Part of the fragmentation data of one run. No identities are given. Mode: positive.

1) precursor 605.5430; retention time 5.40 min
151.0749;180
247.2336;256
265.1451;924
266.1254;234
278.2221;236
321.2273;141
379.2556;136
430.0553;475
443.2470;134
445.9464;207
473.5387;306
475.2664;151
483.8489;232
488.2251;208
492.1333;277
505.0343;197
511.4540;235
519.8253;138
521.8412;145
523.3557;163
531.6584;137
533.6223;243
534.4680;146
542.1841;217
543.8576;137
545.3391;536
546.5803;360
547.4167;859
561.2623;365
562.2108;267
575.2129;276
579.8008;350
587.2442;999
588.2477;878
588.9266;364
596.3727;150

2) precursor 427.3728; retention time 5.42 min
101.0586;489
111.0427;999
129.0530;721
134.0998;23
147.0636;61
161.8878;20
164.9200;26
177.8037;21
209.9337;23
269.2079;60
274.9914;36
289.0261;20
292.9998;44
295.1433;24
306.9391;39
318.8513;35
336.9526;21
338.9592;127

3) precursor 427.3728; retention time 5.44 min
111.0520;23
128.9581;141
141.1195;11
251.2356;12
255.1512;13
269.1447;999
287.1428;275
343.0122;12
369.2110;11
371.0051;87
409.1267;32
410.1344;32
418.5004;13

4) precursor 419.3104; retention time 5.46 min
127.0782;415
149.0335;126
165.1590;13
167.0525;35
180.0739;13
261.0366;15
274.1752;59
275.1250;999
287.2284;14
293.0976;528
297.1984;14
304.9998;23
313.1754;14
321.0220;14
334.2581;47
337.1276;38
344.9893;18
355.4346;26
356.2588;36
358.9703;59
361.2007;48
373.3157;27
374.3746;18
375.2656;38
376.7960;26
377.8919;22
383.2658;19
384.3411;25
387.1883;52
390.0140;35
391.2859;25
392.2432;53
393.1943;15
401.1958;233
402.2472;110
410.9431;12

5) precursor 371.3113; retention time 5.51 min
101.0585;455
107.9651;40
111.0427;999
116.9666;155
120.9802;54
128.9526;55
129.0530;983
138.9909;187
147.0632;174
149.0429;147
149.8871;45
151.0389;97
157.2045;41
157.9611;57
169.2103;48
195.0331;522
213.0514;106
245.0771;107
255.1794;44
266.9950;122
268.2599;553
284.2102;41
285.0055;602
301.0564;67
355.0658;238
361.9582;120

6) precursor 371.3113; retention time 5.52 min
111.0052;24
128.9756;225
146.9770;200
241.1126;293
259.1146;999
268.2926;91
271.1348;13
283.0758;34
286.8855;19
296.0816;11
311.1761;18
312.2582;12
313.1861;145
329.0169;20
330.3989;12
353.1636;85
354.2535;51
355.1079;726
356.2898;21

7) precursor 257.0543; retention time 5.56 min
117.0685;28
119.0477;16
129.0684;15
131.0477;83
131.0839;234
141.0681;29
144.0551;31
159.0784;999
169.0736;14
257.0537;163

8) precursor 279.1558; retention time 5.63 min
87.1075;12
109.0915;10
113.1092;20
115.0505;21
123.1584;28
147.1317;17
149.0078;180
151.0949;11
159.0224;13
165.1456;12
166.8979;151
173.1662;15
179.2276;26
181.1034;16
195.1057;19
203.1536;29
205.0822;999
215.2066;24
217.1194;14
219.0648;45
221.0395;40
222.9755;58
225.2079;10
231.1461;20
233.2048;14
237.0556;44
237.9098;20
243.2279;99
247.1506;18
251.2400;37
261.2575;460
262.1339;16

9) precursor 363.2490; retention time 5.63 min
122.1285;80
128.9515;139
142.1213;178
143.1245;132
149.0212;999
151.0436;82
188.8141;95
191.0185;79
232.8591;76
264.2753;78
271.9610;105
294.0983;84
307.0967;795
322.8478;295
337.2740;74
363.2458;648

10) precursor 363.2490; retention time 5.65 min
97.1173;15
99.0755;263
149.0077;223
156.1182;15
177.0774;15
179.0425;12
205.0398;10
223.0982;24
232.2154;10
233.0746;11
235.0132;15
247.1570;999
252.1889;14
260.9911;14
265.2096;181
271.0573;12
273.1012;11
277.9072;13
280.9803;28
284.9345;10
303.0046;29
305.0715;52
317.3505;31
318.9349;44
320.0367;12
321.8351;20
328.2635;15
335.3398;19
336.0270;18
336.8629;12
345.2484;313
346.1873;36
347.0306;11
354.3821;28

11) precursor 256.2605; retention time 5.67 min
155.0807;10
159.0363;999
171.1124;23
173.1845;16
183.0798;38
185.9792;15
196.2302;28
197.0432;22
200.1519;16
207.2288;13
210.2228;14
211.0979;23
214.2158;35
214.9330;44
215.9170;24
220.2587;35
221.1315;27
225.1086;20
226.1922;14
238.1576;426
239.1278;152

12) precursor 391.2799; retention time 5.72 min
71.0722;72
113.0351;234
148.9149;868
167.0127;188
259.8749;13
260.9991;251
279.0720;999
372.2579;11
373.2261;31
374.1886;49

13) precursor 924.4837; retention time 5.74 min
204.8426;153
277.1747;135
403.1487;324
536.4475;147
563.8518;114
584.3893;209
586.3327;431
611.1005;142
640.2469;158
642.2121;228
650.5635;190
679.5332;236
681.5043;190
735.7990;138
739.6482;405
746.9427;103
774.8560;295
790.3468;182
807.9410;101
837.7020;999
839.3552;261
840.2814;419
849.6931;258
861.2605;107
868.8330;105
871.1487;161
881.0184;176
889.1188;123
892.5244;262
899.7189;113
900.4678;169
905.7501;113
906.6998;931
908.4543;99
915.7249;596
917.0082;192

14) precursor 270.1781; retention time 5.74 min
94.0640;41
119.0352;15
119.0590;34
120.0429;13
134.0584;280
152.0687;33
156.0747;63
168.0744;32
171.0741;155
179.0324;11
181.0316;11
188.1004;33
200.1002;999
209.1045;78
211.9095;21
229.9205;236
238.1517;22
239.9159;68
253.0937;338
270.1778;73

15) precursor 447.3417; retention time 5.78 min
102.0517;34
141.1076;741
149.1407;108
164.9585;39
235.0638;50
251.8721;36
255.3086;80
256.1795;67
271.2124;48
273.0382;86
287.1651;79
287.9329;81
289.1392;999
307.1847;583
326.1988;55
327.1330;39
361.9317;49
362.9851;49
367.3147;63
371.1949;110
377.1586;41
383.3804;35
387.3015;92
389.3083;272
391.2600;72
402.6645;87
405.0991;67
405.8770;65
411.4571;69
412.4085;56
415.1664;67
417.9748;48
429.2318;938
430.2537;202
431.1772;908
438.3572;187

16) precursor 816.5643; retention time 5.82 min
296.8879;14
365.1589;31
380.1688;19
438.3327;22
451.3492;38
477.2207;36
506.3612;39
562.1313;19
564.7698;29
583.4343;11
601.5964;23
603.6952;18
610.2474;20
631.6249;999
676.7236;25
701.8029;29
711.5795;26
718.6136;173
729.7557;18
731.3447;17
732.0515;41
735.0334;27
745.2939;16
755.1100;46
758.5699;26
759.5303;41
780.3644;39
781.5676;27
789.8176;33
798.9553;173
804.6632;38
808.2648;12
811.6595;52

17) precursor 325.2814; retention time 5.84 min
208.1668;36
225.1933;9
226.1771;102
233.1621;7
243.2036;145
265.0024;6
265.9854;12
266.9845;6
278.8084;5
308.2184;14
316.8530;5
325.2810;999

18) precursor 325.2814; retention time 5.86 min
71.0623;27
123.0492;100
149.1845;35
150.1504;39
163.0635;89
164.8493;29
169.0433;33
185.1770;59
195.0745;56
205.1182;27
208.2532;102
209.0873;53
211.0024;37
213.1308;32
226.1868;126
241.1354;53
243.2823;826
244.2112;53
247.1913;48
263.0917;43
265.1470;211
266.0493;28
267.1241;101
269.0420;29
279.2178;80
280.2852;85
281.2204;28
283.0748;86
284.0154;46
289.3112;134
290.3307;25
293.2312;179
297.2509;273
307.1752;999
308.2234;577
309.0729;41

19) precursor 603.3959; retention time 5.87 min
95.0843;999
97.1000;562
105.8861;141
109.1000;733
111.1163;267
121.0997;583
123.1158;379
135.1150;632
137.1315;206
140.9756;140
141.1481;138
149.1303;332
163.1445;181
204.9736;146
221.9127;137
265.2491;628
305.2468;152
318.3524;132
392.9371;168
448.0418;140
499.5685;131
526.1898;142
560.4928;191

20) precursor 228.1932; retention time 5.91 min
129.0991;16
137.0027;11
139.0430;11
155.1500;17
166.9845;13
175.1385;368
186.1437;11
193.1035;871
210.1641;192
211.1261;999
216.9662;14

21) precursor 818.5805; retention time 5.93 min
434.2907;13
491.3708;21
512.0753;13
522.1792;41
530.4305;13
534.2799;17
558.3762;21
564.3440;10
577.7460;12
611.6165;43
615.6114;23
629.1570;14
631.6941;41
633.5444;999
634.2671;79
651.8750;32
659.8612;28
669.3854;13
701.2742;15
713.3793;18
716.8573;11
720.6116;59
725.2106;10
731.6699;281
733.0094;14
747.7117;20
760.5920;13
772.3751;19
774.4829;50
776.5555;20
786.5580;12
799.5042;46
800.4957;182
802.0234;47
802.9780;13
812.5498;18

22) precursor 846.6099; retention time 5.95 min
282.9978;21
291.3563;35
300.1481;15
413.1264;13
426.2308;16
460.3836;37
468.4000;23
475.3608;18
524.8819;12
562.3635;51
564.3302;223
566.3798;47
605.7159;15
614.4830;14
624.6265;13
634.5355;26
643.6479;15
659.7399;47
660.6107;63
661.6625;999
687.8589;31
689.2284;19
728.9062;12
735.4868;22
745.7133;49
748.6854;31
757.1877;28
759.5962;220
762.0006;18
784.0479;29
788.4763;27
801.1702;34
815.5060;31
818.5577;41
829.0183;94
834.6627;17

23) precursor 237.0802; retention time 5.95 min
105.0322;22
116.9666;999
134.9769;110
152.9871;21
191.0829;18
195.0335;569
209.0932;12
219.0775;33
219.2083;11
227.9225;27

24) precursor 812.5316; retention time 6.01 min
207.9760;738
356.4120;17
415.2145;18
449.4045;11
454.3001;94
472.3319;26
509.3641;24
528.3503;45
530.3364;12
548.6244;20
553.5799;16
605.6206;684
613.7083;15
626.6782;16
627.5564;700
628.2786;12
645.7881;39
669.0112;22
714.6136;329
725.5780;999
727.2283;44
731.2026;12
752.4033;31
754.5631;18
776.6674;21
786.4823;18
794.3115;42
795.1160;20
803.3647;16

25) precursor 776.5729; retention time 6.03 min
184.0481;32
340.3372;36
352.6687;32
370.1930;41
426.8328;23
450.1316;20
458.0933;46
465.3958;31
491.2026;13
513.2690;53
538.2386;18
589.5562;90
591.6633;999
603.0081;38
604.6729;35
628.4773;33
643.8654;45
661.0261;22
667.9049;31
672.5179;27
702.6530;28
716.9996;28
732.4071;37
744.3718;29
758.6213;125
759.6029;44
762.8030;14
769.7920;43
772.4227;19

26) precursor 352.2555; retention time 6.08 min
113.0695;12
116.0693;134
127.0856;26
152.1049;67
156.0751;46
163.0493;14
168.0746;170
171.0742;100
188.1003;26
195.1466;206
200.1003;999
206.1626;89
212.1008;70
229.9207;13
230.1107;72
244.9779;23
250.1515;129
270.1780;18
282.1777;989

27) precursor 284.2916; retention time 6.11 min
89.0204;27
105.0670;19
134.1587;25
142.0825;52
151.1942;52
153.1005;34
154.1008;34
155.0614;56
156.1818;32
160.1097;21
161.0089;49
169.1241;44
171.0824;52
179.8878;33
199.0308;110
200.2172;25
202.2164;57
225.1182;95
238.2229;77
242.0069;111
242.7241;22
248.2631;205
249.2386;51
257.2016;44
265.0309;22
266.1866;649
267.1829;999
267.9984;17

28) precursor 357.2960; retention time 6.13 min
105.0676;29
115.0375;520
125.9170;24
133.0474;27
200.9731;27
227.9222;117
228.9954;26
243.0538;149
243.7727;26
244.0568;283
267.9645;309
285.0042;37
287.0028;137
288.0015;33
298.8446;42
316.8542;999
317.8552;53
326.1440;26
326.8492;293
357.2926;38

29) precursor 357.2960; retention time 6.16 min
87.0882;18
115.0059;408
133.0168;180
187.0630;17
225.2690;12
227.1410;188
227.7859;15
228.9418;12
235.2911;12
241.2319;22
243.1425;14
244.0949;67
245.1288;999
247.2703;10
257.1228;22
267.1749;25
269.0523;45
270.2178;11
281.1971;17
286.3042;11
287.1618;14
289.2566;15
297.0220;21
298.2010;48
299.3459;29
300.0746;11
301.2120;20
314.0970;12
315.7900;22
325.2450;33
326.3861;19
331.1131;14
339.1269;138
340.2530;95
348.8738;16

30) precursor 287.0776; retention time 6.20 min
136.9284;21
147.0904;17
159.0793;13
170.1096;22
171.1647;51
175.0173;40
177.0008;999
177.9307;13
186.9403;62
189.0766;22
197.0034;21
202.9250;22
213.0381;10
215.2177;17
215.9692;13
217.0714;445
222.9064;38
224.9878;71
226.1011;22
227.1342;98
229.2910;16
231.2592;13
241.1343;14
244.2665;24
245.2652;31
246.0360;17
246.9151;38
251.1893;13
255.1581;58
259.0913;79
268.2831;32
269.1928;421
270.1942;144
287.0819;48

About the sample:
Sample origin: Homo sapiens
Instrument: LTQ Orbitrap Velos
Study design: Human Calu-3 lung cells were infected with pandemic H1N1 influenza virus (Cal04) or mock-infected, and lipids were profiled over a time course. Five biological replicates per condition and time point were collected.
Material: cultured lung cells, lipid extract
Strain: Calu-3
Time: 0 h
Treatment: pandemic H1N1 influenza virus (Cal04)
Method: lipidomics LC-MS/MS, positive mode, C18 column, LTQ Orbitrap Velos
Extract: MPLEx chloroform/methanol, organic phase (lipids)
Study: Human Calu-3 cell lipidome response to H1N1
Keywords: omics, lipidomics, H7N9
Accession: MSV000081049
